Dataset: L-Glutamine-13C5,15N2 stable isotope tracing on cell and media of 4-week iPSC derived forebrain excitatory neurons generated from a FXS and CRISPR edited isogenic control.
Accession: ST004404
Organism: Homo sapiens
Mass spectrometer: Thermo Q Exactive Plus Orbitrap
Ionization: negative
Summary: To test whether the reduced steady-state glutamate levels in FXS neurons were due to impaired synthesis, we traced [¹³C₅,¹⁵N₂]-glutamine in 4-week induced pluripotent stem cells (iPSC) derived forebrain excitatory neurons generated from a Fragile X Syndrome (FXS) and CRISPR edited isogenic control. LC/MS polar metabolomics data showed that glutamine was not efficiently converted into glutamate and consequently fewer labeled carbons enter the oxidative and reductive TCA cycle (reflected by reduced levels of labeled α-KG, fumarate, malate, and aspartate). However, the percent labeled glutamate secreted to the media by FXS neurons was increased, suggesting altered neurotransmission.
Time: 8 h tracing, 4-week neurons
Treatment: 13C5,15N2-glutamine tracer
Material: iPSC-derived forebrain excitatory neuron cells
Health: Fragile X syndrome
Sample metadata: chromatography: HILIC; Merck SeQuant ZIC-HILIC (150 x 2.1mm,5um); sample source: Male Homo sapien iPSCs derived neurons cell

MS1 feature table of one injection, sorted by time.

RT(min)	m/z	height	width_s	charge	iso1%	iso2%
8.06	456.186	1.3e5	11	-	-	-
8.08	162.066	9.7e5	10	-	-	-
8.08	144.056	9.4e5	11	-	-	-
8.08	189.077	9.3e5	11	-	-	-
8.08	187.062	8.3e5	10	-	-	-
8.08	160.051	8.2e5	8	-	-	-
8.08	137.035	8.1e5	20	-	-	-
8.08	173.046	8.0e5	10	-	-	-
8.08	202.073	7.9e5	11	-	-	-
8.08	110.035	7.9e5	11	-	-	-
8.08	116.024	7.8e5	8	-	-	-
8.08	172.062	7.3e5	10	-	-	-
8.08	177.077	7.3e5	11	-	-	-
8.08	146.071	6.9e5	10	-	-	-
8.08	146.035	6.8e5	10	-	-	-
8.08	198.078	6.7e5	11	-	-	-
8.08	152.083	6.5e5	13	-	-	-
8.08	119.024	6.4e5	10	-	-	-
8.08	173.082	6.3e5	10	-	-	-
8.08	133.040	5.9e5	10	-	-	-
8.08	214.073	5.9e5	11	-	-	-
8.08	164.046	5.9e5	10	-	-	-
8.08	138.066	5.8e5	8	-	-	-
8.08	125.034	5.8e5	11	-	-	-
8.08	152.046	5.7e5	10	-	-	-
8.08	201.078	5.4e5	7	-	-	-
8.08	213.089	5.4e5	13	-	-	-
8.08	108.055	5.3e5	14	-	-	-
8.08	150.030	5.1e5	6	-	-	-
8.08	123.019	5.1e5	7	-	-	-
8.08	110.024	5.1e5	32	-	-	-
8.08	134.071	5.1e5	6	-	-	-
8.08	166.061	5.0e5	10	-	-	-
8.08	183.067	4.9e5	10	-	-	-
8.08	139.050	4.8e5	10	-	-	-
8.08	196.062	4.8e5	8	-	-	-
8.08	161.082	4.8e5	10	-	-	-
8.08	127.050	4.5e5	16	-	-	-
8.08	191.057	4.4e5	13	-	-	-
8.08	147.030	4.2e5	10	-	-	-
8.08	185.082	4.0e5	10	-	-	-
8.08	165.077	3.9e5	10	-	-	-
8.08	114.018	3.8e5	4	-	-	-
8.08	138.030	3.7e5	11	-	-	-
8.08	174.078	3.7e5	10	-	-	-
8.08	120.019	3.7e5	10	-	-	-
8.08	212.094	3.6e5	8	-	-	-
8.08	149.035	3.6e5	7	-	-	-
8.08	325.125	3.4e5	7	-	-	-
8.08	330.121	3.4e5	5	-	-	-
8.08	164.082	3.3e5	6	-	-	-
8.08	240.089	3.2e5	8	-	-	-
8.08	151.062	3.2e5	6	-	-	-
8.08	218.067	3.2e5	7	-	-	-
8.08	203.093	3.1e5	10	-	-	-
8.08	193.072	2.7e5	6	-	-	-
8.08	96.008	2.7e5	11	-	-	-
8.08	135.067	2.6e5	10	-	-	-
8.08	217.073	2.5e5	6	-	-	-
8.08	191.093	2.5e5	6	-	-	-
8.08	117.045	2.3e5	8	-	-	-
8.08	232.084	2.3e5	8	-	-	-
8.08	203.057	2.3e5	11	-	-	-
8.08	220.084	2.3e5	4	-	-	-
8.08	150.071	2.1e5	14	-	-	-
8.08	227.105	1.8e5	8	-	-	-
8.08	240.100	1.7e5	7	-	-	-
8.08	271.095	1.6e5	7	-	-	-
8.08	521.118	1.6e5	7	-	-	-
8.08	245.079	1.5e5	7	-	-	-
8.08	365.090	1.4e5	21	-	-	-
8.08	250.084	1.3e5	6	-	-	-
8.08	664.251	1.3e5	10	-	-	-
8.08	504.164	1.3e5	14	1	49	-
8.08	326.122	1.2e5	10	-	-	-
8.08	256.095	1.1e5	4	-	-	-
8.08	331.140	3.4e5	10	-	-	-
8.08	410.114	2.8e5	10	-	-	-
8.08	392.103	2.1e5	11	-	-	-
8.08	411.199	1.8e5	10	-	-	-
8.08	599.248	1.6e5	11	1	35	-
8.08	690.226	1.2e5	13	-	-	-
8.10	382.104	8.1e5	12	-	-	-
8.10	150.078	8.1e5	16	-	-	-
8.10	152.062	7.7e5	14	-	-	-
8.10	152.090	6.4e5	11	-	-	-
8.10	331.132	6.3e5	10	-	-	-
8.10	236.077	5.1e5	17	-	-	-
8.10	374.092	2.9e5	11	-	-	-
8.10	105.063	2.2e5	16	-	-	-
8.10	117.074	2.0e5	112	-	-	-
8.10	246.100	1.8e5	8	-	-	-
8.10	219.088	1.7e5	8	-	-	-
8.10	234.076	1.2e5	5	-	-	-
8.10	514.153	1.1e5	12	-	-	-
8.10	283.095	1.1e5	3	-	-	-
8.11	555.155	8.8e5	12	1	24	-
8.11	554.159	4.3e5	18	-	-	-
8.11	518.170	2.6e5	12	-	-	-
8.11	352.094	1.7e5	7	-	-	-
8.11	542.168	1.5e5	13	-	-	-
8.11	231.100	1.0e5	6	-	-	-
8.13	116.050	9.9e5	16	-	-	-
8.13	124.006	6.8e5	13	-	-	-
8.13	148.071	3.9e5	16	-	-	-
8.13	205.073	3.6e5	10	-	-	-
8.13	255.100	2.8e5	3	-	-	-
8.13	564.279	2.5e5	11	-	-	-
8.13	115.029	2.5e5	8	-	-	-
8.13	259.095	1.7e5	4	-	-	-
8.13	282.111	1.6e5	10	-	-	-
8.13	306.111	1.1e5	4	-	-	-
8.13	278.116	1.0e5	3	-	-	-
8.13	226.109	1.0e5	7	-	-	-
8.13	581.222	1.0e5	11	-	-	-
8.13	300.122	1.0e5	4	-	-	-
8.13	252.089	1.0e5	3	-	-	-
8.15	132.045	9.7e5	14	-	-	-
8.15	176.056	8.1e5	23	-	-	-
8.15	89.055	6.4e5	13	-	-	-
8.15	153.078	4.3e5	13	-	-	-
8.15	296.102	3.6e5	7	-	-	-
8.15	339.126	2.6e5	11	-	-	-
8.15	105.050	2.6e5	16	-	-	-
8.15	132.032	2.5e5	14	-	-	-
8.15	323.080	2.3e5	12	-	-	-
8.15	455.142	2.2e5	12	-	-	-
8.15	158.081	2.1e5	155	-	-	-
8.15	123.008	1.9e5	10	-	-	-
8.15	363.161	1.9e5	17	-	-	-
8.15	243.018	1.3e5	11	-	-	-
8.15	340.122	8.2e5	10	1	9	-
8.17	133.045	7.7e5	8	-	-	-
8.17	133.058	6.7e5	13	-	-	-
8.17	133.064	5.3e5	17	-	-	-
8.17	149.068	3.3e5	14	-	-	-
8.17	129.031	1.6e5	7	-	-	-
8.17	475.192	1.5e5	10	-	-	-
8.17	269.212	1.2e5	23	-	-	-
8.17	274.074	1.1e5	11	-	-	-
8.17	192.066	1.1e5	21	-	-	-
8.18	635.272	1.2e5	11	-	-	-
8.20	480.203	4.2e5	14	-	-	-
8.20	453.141	3.4e5	10	-	-	-
8.20	152.091	3.2e5	4	-	-	-
8.20	384.054	2.5e5	11	-	-	-
8.20	322.112	2.5e5	8	-	-	-
8.20	115.052	1.6e5	10	-	-	-
8.20	326.139	1.4e5	16	-	-	-
8.20	381.085	2.6e5	15	-	-	-
8.22	305.153	7.4e5	11	-	-	-
8.22	222.098	6.6e5	13	-	-	-
8.22	103.034	3.5e5	31	-	-	-
8.22	153.076	3.0e5	18	-	-	-
8.22	655.265	1.8e5	14	-	-	-
8.22	84.044	1.7e5	16	-	-	-
8.22	90.031	1.2e5	8	-	-	-
8.22	77.027	1.1e5	7	-	-	-
8.22	97.045	1.1e5	10	-	-	-
8.22	191.019	1.0e5	7	-	-	-
8.24	502.197	4.8e5	15	-	-	-
8.24	326.131	2.1e5	14	-	-	-
8.24	186.051	1.9e5	13	-	-	-
8.24	126.019	1.2e5	16	-	-	-
8.25	343.108	2.6e5	14	-	-	-
8.25	529.159	2.6e5	10	1	26	5
8.25	677.260	1.0e5	16	-	-	-
8.27	441.151	6.2e5	10	-	-	-
8.27	131.045	5.1e5	14	-	-	-
8.27	608.205	2.7e5	8	1	28	-
8.27	268.093	2.1e5	12	-	-	-
8.27	147.049	1.4e5	11	-	-	-
8.27	493.188	1.4e5	13	-	-	-
8.27	616.214	1.3e5	11	-	-	-
8.29	293.099	1.2e5	11	-	-	-
8.30	361.008	2.7e5	13	1	16	-
8.31	326.038	5.0e5	13	1	12	3
8.31	96.044	1.1e5	11	-	-	-
8.34	188.056	4.0e5	17	-	-	-
8.34	214.073	3.9e5	7	-	-	-
8.34	103.002	3.0e5	19	-	-	-
8.34	152.067	2.9e5	6	-	-	-
8.34	200.094	2.6e5	7	-	-	-
8.34	132.019	2.2e5	6	-	-	-
8.34	149.035	1.5e5	6	-	-	-
8.34	203.057	1.4e5	7	-	-	-
8.34	194.038	1.4e5	14	-	-	-
8.34	118.004	1.3e5	6	-	-	-
8.34	220.084	1.3e5	3	-	-	-
8.34	218.104	1.2e5	10	-	-	-
8.34	190.062	1.1e5	6	-	-	-
8.34	170.046	1.1e5	6	-	-	-
8.34	103.998	1.1e5	72	-	-	-
8.34	234.100	1.0e5	4	-	-	-
8.34	227.105	1.1e5	6	-	-	-
8.36	225.089	2.7e5	7	-	-	-
8.36	117.020	2.4e5	6	-	-	-
8.36	191.093	2.2e5	34	-	-	-
8.36	176.082	1.8e5	7	-	-	-
8.36	172.051	1.6e5	6	-	-	-
8.36	267.100	1.3e5	5	-	-	-
8.36	212.057	1.2e5	9	-	-	-
8.36	115.014	1.1e5	17	-	-	-
8.36	176.071	1.1e5	153	-	-	-
8.36	79.029	1.1e5	16	-	-	-
8.36	207.088	1.0e5	11	-	-	-
8.37	496.179	3.9e5	45	1	21	4
8.37	349.117	1.7e5	9	-	-	-
8.39	174.054	8.7e5	27	-	-	-
8.39	246.076	1.2e5	10	-	-	-
8.41	329.125	4.9e5	13	-	-	-
8.41	122.975	1.2e5	58	-	-	-
8.46	286.061	1.0e5	13	-	-	-
8.48	302.038	3.5e5	13	1	10	5
8.48	213.186	1.0e5	32	-	-	-
8.51	170.996	2.0e5	138	-	-	-
8.51	279.098	5.9e5	13	-	-	-
8.53	187.073	1.0e5	36	-	-	-
8.53	301.080	1.0e5	7	-	-	-
8.55	104.030	2.1e5	11	-	-	-
8.55	144.027	2.1e5	14	-	-	-
8.55	105.031	2.0e5	13	-	-	-
8.55	328.105	1.6e5	9	-	-	-
8.55	75.027	1.3e5	13	-	-	-
8.58	105.037	8.3e5	13	-	-	-
8.58	446.152	7.6e5	11	1	18	4
8.58	72.008	3.8e5	16	-	-	-
8.58	285.103	2.7e5	13	-	-	-
8.58	292.085	2.2e5	10	-	-	-
8.58	102.055	1.8e5	385	-	-	-
8.58	104.038	1.7e5	13	-	-	-
8.58	253.042	1.5e5	11	-	-	-
8.58	144.014	1.2e5	19	-	-	-
8.58	247.130	1.2e5	10	-	-	-
8.58	217.064	1.1e5	6	-	-	-
8.58	104.037	1.0e5	14	-	-	-
8.58	281.087	4.5e5	16	1	12	-
8.58	267.012	2.8e5	10	-	-	-
8.58	297.022	1.7e5	10	-	-	-
8.60	106.068	1.3e5	10	-	-	-
8.63	278.001	7.5e5	14	-	-	-
8.63	175.037	2.7e5	10	-	-	-
8.63	214.048	1.8e5	13	-	-	-
8.63	178.053	1.4e5	9	-	-	-
8.65	114.018	3.1e5	47	-	-	-
8.67	96.968	2.5e5	23	-	-	-
8.70	147.029	3.7e5	13	-	-	-
8.70	398.131	1.2e5	10	-	-	-
8.70	182.058	1.1e5	14	-	-	-
8.75	136.043	8.2e5	12	-	-	-
8.75	132.029	2.5e5	13	-	-	-
8.75	469.205	3.8e5	10	1	21	4
8.77	94.003	2.6e5	7	-	-	-
8.77	76.003	1.6e5	9	-	-	-
8.77	115.014	1.3e5	6	-	-	-
8.77	476.179	1.0e5	16	-	-	-
8.77	123.030	1.0e5	26	-	-	-
8.82	194.012	1.1e5	9	-	-	-
8.82	132.039	1.1e5	9	-	-	-
8.82	192.077	1.1e5	12	-	-	-
8.84	373.129	1.4e5	12	1	10	-
8.87	154.946	6.1e5	75	-	-	-
8.87	341.109	4.8e5	14	1	15	-
8.87	176.043	1.9e5	50	-	-	-
8.91	104.024	1.9e5	39	-	-	-
8.91	84.019	1.2e5	16	-	-	-
8.91	243.049	1.1e5	13	-	-	-
8.91	164.065	1.1e5	27	-	-	-
8.96	404.105	2.9e5	42	-	-	-
8.96	377.086	2.2e5	58	1	17	-
8.97	281.116	2.3e5	11	1	4	-
8.99	426.023	6.1e5	13	-	-	-
8.99	185.046	1.5e5	56	-	-	-
8.99	170.046	1.3e5	38	-	-	-
8.99	287.130	1.3e5	10	-	-	-
9.01	173.957	2.1e5	110	-	-	-
9.01	208.028	1.2e5	14	-	-	-
9.01	221.067	1.2e5	32	-	-	-
9.03	296.038	1.4e5	16	-	-	-
9.06	278.034	3.0e5	12	1	11	-
9.08	232.925	2.4e5	74	-	-	-
9.08	84.019	1.1e5	13	-	-	-
9.08	76.987	1.1e5	12	-	-	-
9.13	115.014	1.1e5	12	-	-	-
9.15	190.017	8.4e5	26	1	15	-
9.15	211.999	1.6e5	22	-	-	-
9.15	229.084	1.5e5	19	-	-	-
9.15	208.934	1.2e5	45	-	-	-
9.25	145.013	2.8e5	10	-	-	-
9.25	160.024	1.1e5	13	-	-	-
9.28	260.999	5.7e5	12	1	6	9
9.28	120.011	4.2e5	12	-	-	-
9.28	151.984	1.1e5	12	-	-	-
9.28	300.991	1.2e5	10	-	-	-
9.30	94.003	2.0e5	22	-	-	-
9.30	247.031	1.7e5	10	-	-	-
9.30	98.035	1.7e5	30	-	-	-
9.30	162.030	1.5e5	38	-	-	-
9.30	146.046	1.2e5	10	-	-	-
9.30	115.014	1.1e5	6	-	-	-
9.30	149.054	1.1e5	38	-	-	-
9.30	106.048	1.1e5	13	-	-	-
9.32	228.089	3.1e5	4	-	-	-
9.32	117.020	2.8e5	7	-	-	-
9.32	155.035	2.6e5	16	-	-	-
9.32	169.051	2.3e5	39	-	-	-
9.32	115.029	2.1e5	6	-	-	-
9.32	226.073	2.0e5	4	-	-	-
9.32	230.105	1.8e5	4	-	-	-
9.32	241.084	1.8e5	4	-	-	-
9.32	240.089	1.8e5	4	-	-	-
9.32	232.084	1.8e5	4	-	-	-
9.32	255.100	1.7e5	4	-	-	-
9.32	118.004	1.6e5	16	-	-	-
9.32	212.057	1.5e5	9	-	-	-
9.32	158.054	1.5e5	13	-	-	-
9.32	253.085	1.4e5	3	-	-	-
9.32	176.045	1.3e5	22	-	-	-
9.32	149.035	1.3e5	55	-	-	-
9.32	267.100	1.2e5	4	-	-	-
9.32	218.104	1.2e5	38	-	-	-
9.32	220.084	1.2e5	4	-	-	-
9.32	264.101	1.1e5	4	-	-	-
9.32	186.067	1.1e5	14	-	-	-
9.32	197.083	1.1e5	55	-	-	-
9.32	195.067	1.0e5	9	-	-	-
9.32	231.089	1.0e5	4	-	-	-
9.35	135.030	1.8e5	16	-	-	-
9.37	187.108	4.9e5	13	-	-	-
9.40	103.002	1.8e5	20	-	-	-
9.40	209.090	1.0e5	13	-	-	-
9.40	637.293	1.0e5	9	1	32	7
9.40	329.133	4.0e5	13	1	14	-
9.42	260.035	1.3e5	12	1	6	-
9.44	133.013	5.7e5	14	-	-	-
9.44	117.019	2.2e5	7	-	-	-
9.44	176.046	1.6e5	6	-	-	-
9.44	189.041	1.0e5	36	-	-	-
9.47	220.084	1.1e5	3	-	-	-
9.49	135.029	1.6e5	7	-	-	-
9.52	105.018	1.6e5	56	-	-	-
9.54	117.019	3.2e5	6	-	-	-
9.54	227.104	1.2e5	19	-	-	-
9.54	137.071	1.2e5	14	-	-	-
9.54	131.043	1.1e5	19	-	-	-
9.54	137.026	1.0e5	10	-	-	-
9.56	163.024	4.4e5	12	-	-	-
9.56	215.032	2.8e5	13	-	-	-
9.56	201.037	2.3e5	12	-	-	-
9.56	224.094	1.6e5	10	-	-	-
9.56	115.003	1.5e5	24	-	-	-
9.56	221.012	1.4e5	11	-	-	-
9.56	246.100	1.3e5	9	-	-	-
9.56	181.071	1.2e5	145	-	-	-
9.56	160.070	1.1e5	11	-	-	-
9.56	149.082	1.1e5	23	-	-	-
9.56	126.019	1.1e5	24	-	-	-
9.59	133.013	9.9e5	22	-	-	-
9.59	165.077	2.2e5	10	-	-	-
9.59	359.120	2.1e5	9	1	10	-
9.59	200.986	1.8e5	11	-	-	-
9.59	212.057	1.5e5	27	-	-	-
9.59	146.046	1.2e5	19	-	-	-
9.59	241.031	1.2e5	10	-	-	-
9.59	141.018	1.1e5	35	-	-	-
9.61	148.062	1.8e5	27	-	-	-
9.61	239.105	1.6e5	22	-	-	-
9.61	132.039	1.3e5	7	-	-	-
9.61	137.054	1.1e5	14	-	-	-
9.61	186.067	1.1e5	26	-	-	-
9.61	158.054	1.0e5	9	-	-	-
9.62	401.070	7.4e5	10	1	16	7
9.64	198.004	1.7e5	13	-	-	-
9.64	165.018	1.5e5	43	-	-	-
9.64	369.005	1.3e5	17	1	6	-
9.64	423.052	1.3e5	11	1	12	9
9.66	173.007	3.4e5	20	-	-	-
9.66	169.097	2.2e5	63	-	-	-
9.68	80.964	6.5e5	244	-	-	-
9.68	117.020	3.4e5	16	-	-	-
9.68	347.023	3.1e5	19	-	-	-
9.68	135.029	2.6e5	22	-	-	-
9.68	94.003	2.6e5	14	-	-	-
9.68	76.003	2.3e5	13	-	-	-
9.68	226.073	2.0e5	5	-	-	-
9.68	229.084	2.0e5	4	-	-	-
9.68	241.084	2.0e5	12	-	-	-
9.68	232.084	1.8e5	11	-	-	-
9.68	143.035	1.6e5	14	-	-	-
9.68	79.029	1.5e5	19	-	-	-
9.68	230.068	1.5e5	5	-	-	-
9.68	269.116	1.4e5	4	-	-	-
9.68	76.987	1.4e5	4	-	-	-
9.68	167.057	1.3e5	13	-	-	-
9.68	244.084	1.3e5	12	-	-	-
9.68	257.116	1.3e5	11	-	-	-
9.68	264.101	1.2e5	13	-	-	-
9.68	97.003	1.2e5	11	-	-	-
9.68	180.041	1.2e5	13	-	-	-
9.68	123.038	1.2e5	14	-	-	-
